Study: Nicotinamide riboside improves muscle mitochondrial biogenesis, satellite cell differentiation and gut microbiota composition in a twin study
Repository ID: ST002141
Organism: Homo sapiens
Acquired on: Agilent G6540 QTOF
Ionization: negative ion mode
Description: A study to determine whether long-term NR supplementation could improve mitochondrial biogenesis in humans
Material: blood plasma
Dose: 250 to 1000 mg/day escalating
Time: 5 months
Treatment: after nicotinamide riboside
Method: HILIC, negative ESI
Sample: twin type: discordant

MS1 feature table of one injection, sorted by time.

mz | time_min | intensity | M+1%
639.001 | 5.37 | 1.1e3 | -
386.988 | 5.37 | 1.0e3 | -
540.995 | 5.37 | 1.0e3 | -
258.996 | 5.37 | 9.5e2 | -
438.994 | 5.37 | 8.8e2 | -
705.002 | 5.37 | 8.7e2 | -
602.990 | 5.37 | 8.5e2 | -
561.002 | 5.37 | 8.3e2 | -
578.997 | 5.37 | 8.3e2 | -
547.001 | 5.37 | 8.2e2 | -
292.986 | 5.38 | 1.2e3 | -
180.974 | 5.38 | 1.2e3 | -
490.998 | 5.38 | 1.0e3 | -
304.991 | 5.38 | 9.0e2 | -
242.989 | 5.38 | 9.0e2 | -
616.998 | 5.38 | 9.0e2 | -
388.996 | 5.38 | 8.5e2 | -
667.001 | 5.38 | 8.5e2 | -
564.999 | 5.39 | 1.0e3 | -
332.998 | 5.39 | 1.0e3 | -
532.997 | 5.39 | 9.1e2 | -
366.999 | 5.39 | 9.0e2 | -
619.001 | 5.39 | 8.9e2 | -
462.995 | 5.39 | 8.4e2 | -
262.996 | 5.39 | 8.3e2 | -
801.002 | 5.39 | 8.2e2 | -
250.994 | 5.40 | 1.2e3 | -
572.997 | 5.40 | 9.5e2 | -
1033.987 | 5.40 | 9.4e2 | -
360.996 | 5.40 | 8.6e2 | -
677.001 | 5.40 | 8.1e2 | -
527.000 | 5.41 | 1.0e3 | -
318.994 | 5.41 | 1.0e3 | -
490.994 | 5.41 | 9.8e2 | -
192.990 | 5.41 | 9.7e2 | -
291.004 | 5.41 | 9.6e2 | -
342.987 | 5.41 | 9.4e2 | -
384.992 | 5.41 | 8.8e2 | -
370.999 | 5.41 | 8.8e2 | -
312.992 | 5.41 | 8.6e2 | -
102.957 | 5.41 | 8.5e2 | -
524.999 | 5.41 | 8.2e2 | -
354.995 | 5.41 | 8.1e2 | -
226.994 | 5.42 | 1.2e3 | -
118.993 | 5.42 | 1.1e3 | -
514.999 | 5.42 | 1.0e3 | -
362.992 | 5.42 | 9.6e2 | -
606.998 | 5.42 | 8.4e2 | -
228.992 | 5.42 | 8.1e2 | -
130.992 | 5.43 | 1.2e3 | -
416.999 | 5.43 | 1.2e3 | -
344.987 | 5.43 | 1.1e3 | -
101.024 | 5.43 | 1.0e3 | -
94.995 | 5.43 | 1.0e3 | -
608.996 | 5.43 | 8.5e2 | -
498.998 | 5.43 | 8.1e2 | -
391.000 | 5.44 | 1.2e3 | -
472.996 | 5.44 | 1.1e3 | -
426.987 | 5.44 | 1.0e3 | -
562.990 | 5.44 | 9.9e2 | -
614.997 | 5.44 | 9.1e2 | -
793.002 | 5.44 | 8.5e2 | -
252.993 | 5.44 | 8.4e2 | -
268.986 | 5.45 | 1.1e3 | -
552.997 | 5.45 | 1.0e3 | -
334.991 | 5.45 | 9.9e2 | -
434.988 | 5.45 | 8.6e2 | -
380.991 | 5.46 | 1.1e3 | -
338.990 | 5.46 | 9.7e2 | -
430.991 | 5.46 | 8.6e2 | -
582.993 | 5.46 | 8.2e2 | -
570.996 | 5.47 | 8.3e2 | -
374.989 | 5.48 | 1.0e3 | -
470.995 | 5.48 | 8.2e2 | -
584.999 | 5.50 | 1.0e3 | -
837.002 | 5.50 | 8.7e2 | -
191.995 | 5.51 | 1.2e3 | -
338.995 | 5.51 | 9.3e2 | -
384.997 | 5.51 | 8.6e2 | -
518.995 | 5.51 | 8.5e2 | -
259.982 | 5.52 | 1.1e3 | -
394.980 | 5.53 | 8.3e2 | -
324.994 | 5.54 | 1.1e3 | -
318.985 | 5.54 | 1.0e3 | -
268.988 | 5.56 | 9.9e2 | -
320.997 | 5.56 | 8.9e2 | -
400.989 | 5.56 | 8.4e2 | -
396.994 | 5.59 | 8.4e2 | -
384.939 | 5.62 | 1.0e3 | -
423.002 | 5.62 | 9.3e2 | -
364.996 | 5.63 | 9.7e2 | -
368.991 | 5.63 | 8.5e2 | -
632.995 | 5.66 | 1.0e3 | -
332.995 | 5.66 | 8.4e2 | -
957.010 | 5.67 | 8.7e2 | -
600.996 | 5.67 | 8.3e2 | -
787.009 | 5.67 | 8.3e2 | -
454.994 | 5.67 | 8.1e2 | -
422.994 | 5.68 | 8.4e2 | -
404.994 | 5.69 | 1.1e3 | -
352.991 | 5.69 | 9.3e2 | -
435.000 | 5.69 | 8.2e2 | -
390.997 | 5.70 | 1.1e3 | -
496.999 | 5.70 | 9.0e2 | -
318.989 | 5.70 | 8.4e2 | -
508.991 | 5.71 | 1.3e3 | -
640.997 | 5.71 | 8.9e2 | -
240.991 | 5.71 | 8.2e2 | -
384.992 | 5.71 | 8.1e2 | -
356.999 | 5.72 | 1.2e3 | -
727.002 | 5.73 | 8.6e2 | -
250.993 | 5.73 | 8.1e2 | -
418.994 | 5.74 | 1.1e3 | -
394.984 | 5.74 | 9.8e2 | -
439.001 | 5.74 | 9.6e2 | -
482.999 | 5.74 | 9.0e2 | -
410.998 | 5.74 | 8.8e2 | -
519.006 | 5.74 | 8.7e2 | -
458.994 | 5.76 | 9.7e2 | -
490.994 | 5.77 | 1.0e3 | -
506.999 | 5.77 | 9.4e2 | -
132.868 | 5.77 | 9.2e2 | -
341.000 | 5.77 | 8.2e2 | -
408.990 | 5.79 | 1.0e3 | -
450.993 | 5.79 | 1.0e3 | -
472.998 | 5.79 | 9.7e2 | -
430.994 | 5.79 | 9.3e2 | -
416.997 | 5.79 | 9.2e2 | -
256.987 | 5.79 | 9.1e2 | -
296.998 | 5.79 | 8.9e2 | -
432.993 | 5.79 | 8.5e2 | -
448.997 | 5.79 | 8.3e2 | -
486.996 | 5.79 | 8.2e2 | -
613.003 | 5.79 | 8.2e2 | -
276.991 | 5.80 | 1.2e3 | -
400.991 | 5.80 | 1.1e3 | -
388.993 | 5.80 | 1.1e3 | -
468.994 | 5.80 | 1.1e3 | -
426.991 | 5.80 | 1.0e3 | -
291.004 | 5.80 | 9.3e2 | -
506.993 | 5.80 | 8.9e2 | -
480.995 | 5.80 | 8.8e2 | -
560.993 | 5.80 | 8.8e2 | -
745.001 | 5.80 | 8.6e2 | -
580.998 | 5.80 | 8.4e2 | -
485.002 | 5.80 | 8.3e2 | -
588.996 | 5.80 | 8.2e2 | -
326.995 | 5.81 | 1.1e3 | -
582.999 | 5.81 | 1.1e3 | -
499.001 | 5.81 | 1.0e3 | -
398.997 | 5.81 | 1.0e3 | -
755.009 | 5.81 | 9.7e2 | -
392.993 | 5.81 | 9.1e2 | -
470.995 | 5.81 | 9.0e2 | -
452.999 | 5.81 | 9.0e2 | -
749.000 | 5.81 | 8.9e2 | -
488.993 | 5.82 | 1.0e3 | -
390.997 | 5.82 | 9.6e2 | -
537.002 | 5.82 | 9.4e2 | -
342.988 | 5.82 | 8.7e2 | -
590.994 | 5.82 | 8.4e2 | -
378.998 | 5.82 | 8.2e2 | -
564.998 | 5.83 | 9.3e2 | -
366.998 | 5.83 | 9.1e2 | -
598.998 | 5.84 | 8.7e2 | -
505.002 | 5.85 | 8.8e2 | -
324.993 | 5.85 | 8.7e2 | -
320.999 | 5.85 | 8.5e2 | -
687.007 | 5.85 | 8.1e2 | -
386.995 | 5.86 | 8.4e2 | -
408.995 | 5.87 | 1.0e3 | -
502.994 | 5.87 | 9.9e2 | -
540.993 | 5.87 | 8.3e2 | -
500.998 | 5.88 | 1.1e3 | -
418.990 | 5.88 | 1.0e3 | -
452.995 | 5.88 | 9.3e2 | -
300.995 | 5.88 | 9.1e2 | -
454.996 | 5.88 | 9.1e2 | -
556.997 | 5.88 | 8.3e2 | -
478.995 | 5.88 | 8.3e2 | -
526.998 | 5.88 | 8.1e2 | -
314.992 | 5.90 | 1.0e3 | -
354.988 | 5.90 | 8.2e2 | -
356.994 | 5.91 | 1.1e3 | -
276.994 | 5.91 | 8.1e2 | -
342.998 | 5.91 | 8.1e2 | -
466.998 | 5.92 | 9.7e2 | -
300.991 | 5.92 | 8.9e2 | -
336.991 | 5.93 | 9.5e2 | -
322.994 | 5.93 | 9.0e2 | -
602.992 | 5.93 | 8.5e2 | -
391.002 | 5.94 | 1.1e3 | -
368.999 | 5.94 | 1.0e3 | -
462.995 | 5.94 | 1.0e3 | -
696.994 | 5.94 | 8.3e2 | -
420.991 | 5.94 | 8.2e2 | -
530.992 | 5.95 | 9.7e2 | -
574.994 | 5.95 | 9.6e2 | -
532.995 | 5.95 | 8.5e2 | -
597.001 | 5.95 | 8.4e2 | -
494.995 | 5.96 | 9.6e2 | -
306.999 | 5.96 | 9.3e2 | -
567.002 | 5.96 | 8.5e2 | -
584.993 | 5.96 | 8.2e2 | -
259.001 | 5.96 | 8.2e2 | -
318.985 | 5.97 | 1.1e3 | -
681.001 | 5.97 | 8.6e2 | -
715.003 | 5.97 | 8.4e2 | -
268.987 | 5.98 | 1.2e3 | -
308.998 | 5.98 | 1.2e3 | -
612.997 | 5.98 | 8.5e2 | -
458.987 | 5.98 | 8.5e2 | -
600.998 | 5.98 | 8.1e2 | -
562.996 | 5.99 | 9.9e2 | -
688.997 | 5.99 | 9.3e2 | -
869.004 | 5.99 | 9.0e2 | -
434.995 | 5.99 | 8.3e2 | -
631.000 | 5.99 | 8.1e2 | -
294.985 | 6.00 | 1.1e3 | -
597.009 | 6.01 | 8.5e2 | -
448.996 | 6.01 | 8.3e2 | -
506.993 | 6.01 | 8.2e2 | -
588.997 | 6.01 | 8.2e2 | -
541.001 | 6.02 | 9.1e2 | -
510.998 | 6.02 | 9.0e2 | -
342.988 | 6.02 | 8.8e2 | -
456.994 | 6.02 | 8.5e2 | -
454.995 | 6.02 | 8.3e2 | -
344.987 | 6.03 | 1.1e3 | -
478.997 | 6.03 | 8.9e2 | -
542.994 | 6.03 | 8.4e2 | -
438.989 | 6.03 | 8.2e2 | -
276.992 | 6.04 | 1.2e3 | -
472.994 | 6.04 | 1.0e3 | -
396.994 | 6.04 | 9.4e2 | -
368.993 | 6.05 | 1.1e3 | -
518.992 | 6.05 | 1.0e3 | -
597.002 | 6.05 | 9.4e2 | -
394.985 | 6.05 | 8.9e2 | -
638.994 | 6.05 | 8.5e2 | -
683.000 | 6.05 | 8.4e2 | -
440.998 | 6.06 | 1.1e3 | -
488.992 | 6.06 | 8.4e2 | -
340.996 | 6.06 | 8.2e2 | -
634.999 | 6.06 | 8.2e2 | -
498.996 | 6.07 | 9.6e2 | -
524.995 | 6.07 | 8.1e2 | -
432.998 | 6.08 | 9.4e2 | -
438.997 | 6.08 | 8.9e2 | -
392.994 | 6.09 | 1.1e3 | -
531.001 | 6.09 | 8.4e2 | -
402.995 | 6.10 | 9.4e2 | -
424.995 | 6.10 | 8.8e2 | -
643.001 | 6.10 | 8.4e2 | -
334.995 | 6.10 | 8.3e2 | -
604.996 | 6.11 | 9.1e2 | -
226.993 | 6.11 | 9.1e2 | -
346.996 | 6.11 | 8.4e2 | -
578.996 | 6.12 | 9.3e2 | -
588.996 | 6.13 | 8.1e2 | -
574.989 | 6.14 | 8.5e2 | -
476.995 | 6.14 | 8.3e2 | -
339.004 | 6.15 | 9.8e2 | -
276.993 | 6.16 | 1.2e3 | -
466.997 | 6.16 | 8.2e2 | -
572.998 | 6.17 | 9.2e2 | -
598.997 | 6.18 | 8.4e2 | -
554.994 | 6.18 | 8.4e2 | -
813.001 | 6.19 | 9.4e2 | -
465.000 | 6.20 | 8.7e2 | -
522.998 | 6.20 | 8.4e2 | -
404.998 | 6.20 | 8.2e2 | -
252.991 | 6.21 | 8.9e2 | -
615.002 | 6.21 | 8.2e2 | -
540.994 | 6.22 | 8.5e2 | -
418.995 | 6.23 | 1.2e3 | -
482.997 | 6.23 | 1.0e3 | -
649.001 | 6.23 | 9.1e2 | -
344.985 | 6.23 | 8.1e2 | -
306.999 | 6.24 | 9.9e2 | -
516.999 | 6.24 | 9.2e2 | -
546.997 | 6.24 | 9.0e2 | -
586.997 | 6.24 | 8.5e2 | -
484.997 | 6.24 | 8.4e2 | -
463.004 | 6.25 | 1.0e3 | -
552.995 | 6.25 | 9.4e2 | -
514.998 | 6.25 | 9.0e2 | -
458.992 | 6.25 | 8.5e2 | -
240.992 | 6.25 | 8.4e2 | -
400.995 | 6.25 | 8.4e2 | -
368.995 | 6.26 | 1.0e3 | -
203.021 | 6.26 | 9.0e2 | -
585.000 | 6.26 | 9.0e2 | -
316.989 | 6.26 | 8.9e2 | -
254.989 | 6.26 | 8.8e2 | -
372.994 | 6.26 | 8.7e2 | -
322.994 | 6.26 | 8.7e2 | -
256.987 | 6.26 | 8.7e2 | -
545.000 | 6.26 | 8.6e2 | -
651.005 | 6.26 | 8.4e2 | -
448.993 | 6.26 | 8.1e2 | -
528.996 | 6.27 | 1.1e3 | -
430.998 | 6.27 | 1.1e3 | -
336.992 | 6.27 | 9.6e2 | -
576.992 | 6.27 | 9.5e2 | -
281.037 | 6.27 | 9.2e2 | -
452.993 | 6.27 | 9.1e2 | -
228.993 | 6.27 | 9.1e2 | -
513.000 | 6.27 | 9.1e2 | -
340.999 | 6.27 | 9.1e2 | -
627.006 | 6.27 | 8.9e2 | -
580.999 | 6.27 | 8.6e2 | -
461.000 | 6.27 | 8.4e2 | -
527.006 | 6.27 | 8.2e2 | -
448.997 | 6.27 | 8.1e2 | -
338.996 | 6.28 | 1.3e3 | -
716.997 | 6.28 | 9.6e2 | -
536.998 | 6.28 | 8.7e2 | -
787.002 | 6.28 | 8.2e2 | -
416.998 | 6.29 | 9.0e2 | -
370.992 | 6.29 | 8.3e2 | -
643.005 | 6.29 | 8.1e2 | -
300.993 | 6.30 | 1.0e3 | -
532.994 | 6.30 | 9.9e2 | -
424.991 | 6.30 | 9.7e2 | -
518.998 | 6.30 | 9.6e2 | -
436.989 | 6.30 | 9.0e2 | -
450.997 | 6.30 | 9.0e2 | -
346.994 | 6.30 | 8.8e2 | -
555.001 | 6.30 | 8.6e2 | -
560.994 | 6.30 | 8.3e2 | -
671.000 | 6.30 | 8.2e2 | -
446.993 | 6.31 | 1.0e3 | -
392.989 | 6.31 | 9.0e2 | -
354.994 | 6.31 | 8.7e2 | -
699.010 | 6.31 | 8.5e2 | -
510.997 | 6.31 | 8.1e2 | -
272.995 | 6.32 | 8.4e2 | -
538.996 | 6.32 | 8.1e2 | -
420.996 | 6.34 | 1.1e3 | -
563.000 | 6.34 | 9.5e2 | -
226.996 | 6.34 | 9.1e2 | -
422.997 | 6.35 | 1.1e3 | -
609.000 | 6.35 | 9.9e2 | -
612.998 | 6.35 | 8.6e2 | -
384.994 | 6.36 | 9.1e2 | -
550.997 | 6.36 | 9.0e2 | -
188.982 | 6.38 | 1.2e3 | -
450.992 | 6.38 | 1.1e3 | -
292.988 | 6.38 | 8.6e2 | -
334.997 | 6.39 | 1.1e3 | -
398.995 | 6.39 | 9.7e2 | -
434.990 | 6.39 | 8.9e2 | -
1383.030 | 6.40 | 1.2e3 | -
1035.014 | 6.40 | 1.1e3 | -
713.997 | 6.41 | 9.1e2 | -
396.995 | 6.41 | 8.9e2 | -
220.988 | 6.41 | 8.9e2 | -
1382.027 | 6.41 | 8.1e2 | -
711.991 | 6.42 | 1.2e3 | -
394.992 | 6.42 | 1.1e3 | -
1033.993 | 6.42 | 9.9e2 | -
456.993 | 6.42 | 8.9e2 | -
454.999 | 6.43 | 1.0e3 | -
386.993 | 6.43 | 9.2e2 | -
579.000 | 6.43 | 9.1e2 | -
710.998 | 6.43 | 8.9e2 | -
283.001 | 6.43 | 8.8e2 | -
734.986 | 6.43 | 8.7e2 | -
382.996 | 6.43 | 8.3e2 | -
408.993 | 6.44 | 1.3e3 | -
1057.998 | 6.44 | 9.6e2 | -
729.003 | 6.44 | 8.3e2 | -
686.996 | 6.44 | 8.1e2 | -
1404.005 | 6.44 | 8.1e2 | 107
549.001 | 6.45 | 9.8e2 | -
318.987 | 6.45 | 9.5e2 | -
552.997 | 6.45 | 8.5e2 | -
472.999 | 6.46 | 1.2e3 | -
535.000 | 6.46 | 9.0e2 | -
304.988 | 6.46 | 8.8e2 | -
368.990 | 6.47 | 1.0e3 | -
341.000 | 6.47 | 8.2e2 | -
428.999 | 6.47 | 8.1e2 | -
400.993 | 6.48 | 1.0e3 | -
488.994 | 6.48 | 1.0e3 | -
376.993 | 6.48 | 9.0e2 | -
484.996 | 6.48 | 8.3e2 | -
360.995 | 6.48 | 8.2e2 | -
677.005 | 6.48 | 8.1e2 | -
789.001 | 6.49 | 9.1e2 | -
575.000 | 6.49 | 8.2e2 | -
432.992 | 6.49 | 8.1e2 | -
298.995 | 6.50 | 8.1e2 | -
556.997 | 6.51 | 9.8e2 | -
779.004 | 6.52 | 9.3e2 | -
522.994 | 6.52 | 8.1e2 | -
406.996 | 6.53 | 1.1e3 | -
226.994 | 6.53 | 1.0e3 | -
350.996 | 6.53 | 9.9e2 | -
